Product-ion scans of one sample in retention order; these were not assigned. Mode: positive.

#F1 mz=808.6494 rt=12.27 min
peaks = [(100.109,0.13),(146.117,1.00),(147.092,0.12),(158.963,0.17),(226.951,0.51),(278.217,0.09),(294.935,0.11),(362.929,0.12),(378.298,0.14),(676.580,0.10)]

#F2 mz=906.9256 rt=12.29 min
peaks = [(158.963,0.23),(226.951,1.00),(362.929,0.39),(430.913,0.29),(566.890,0.32),(631.248,0.41),(634.877,0.37),(702.867,0.24),(770.846,0.22),(903.564,0.26)]

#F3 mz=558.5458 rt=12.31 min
peaks = [(121.047,0.24),(226.955,1.00),(272.274,0.23),(314.284,0.22),(352.896,0.56),(491.318,0.23),(516.508,0.28),(555.551,0.34),(555.847,0.24),(556.544,0.30)]

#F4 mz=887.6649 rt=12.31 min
peaks = [(226.950,0.47),(531.237,0.29),(532.240,0.31),(549.255,0.20),(591.261,0.64),(592.265,0.28),(608.268,0.27),(609.272,0.47),(610.271,0.32),(885.556,1.00)]

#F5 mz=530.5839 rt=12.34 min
peaks = [(90.979,0.12),(158.962,0.23),(217.157,0.10),(226.952,1.00),(294.939,0.11),(362.929,0.16),(430.913,0.12),(480.848,0.10),(486.826,0.09),(528.556,0.16)]

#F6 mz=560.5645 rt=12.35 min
peaks = [(200.952,0.09),(262.257,0.11),(440.270,0.09),(493.233,0.09),(502.423,0.12),(503.690,0.10),(524.869,0.09),(557.442,0.13),(558.488,1.00),(558.562,0.26)]

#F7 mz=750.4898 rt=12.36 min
peaks = [(226.951,0.20),(685.441,0.26),(694.350,0.14),(709.383,1.00),(710.384,0.57),(711.379,0.43),(712.385,0.23),(746.849,0.22),(747.563,0.15),(747.854,0.14)]

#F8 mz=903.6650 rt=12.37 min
peaks = [(158.963,0.20),(226.952,1.00),(362.926,0.25),(430.912,0.15),(498.900,0.25),(566.886,0.12),(607.255,0.14),(634.877,0.25),(702.870,0.14),(770.852,0.17)]

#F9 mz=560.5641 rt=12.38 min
peaks = [(201.987,0.17),(218.916,0.24),(226.957,0.15),(268.302,0.16),(284.286,0.15),(362.935,0.18),(490.211,0.18),(521.301,0.15),(558.488,1.00),(558.561,0.68)]

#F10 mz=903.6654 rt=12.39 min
peaks = [(158.964,0.22),(226.953,1.00),(362.930,0.39),(498.901,0.22),(587.265,0.20),(623.290,0.18),(626.274,0.18),(634.873,0.21),(702.868,0.29),(770.854,0.25)]

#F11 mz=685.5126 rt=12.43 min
peaks = [(226.949,1.00),(355.107,0.65),(362.920,0.73),(362.952,0.68),(430.918,0.71),(498.902,0.71),(565.845,0.71),(566.886,0.78),(683.264,0.74),(683.439,0.72)]

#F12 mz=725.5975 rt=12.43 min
peaks = [(469.275,0.06),(685.437,1.00),(685.552,0.05),(686.438,0.45),(687.449,0.12)]

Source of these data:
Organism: Cyanobacteria
Instrument: maXis
Preparation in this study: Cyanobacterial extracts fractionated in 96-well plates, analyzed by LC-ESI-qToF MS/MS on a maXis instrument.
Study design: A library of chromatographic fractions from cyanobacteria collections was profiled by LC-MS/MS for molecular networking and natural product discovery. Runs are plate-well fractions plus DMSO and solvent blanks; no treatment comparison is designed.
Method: LC-ESI-qToF MS/MS, maXis
Dataset: Cyanobacteria
Repository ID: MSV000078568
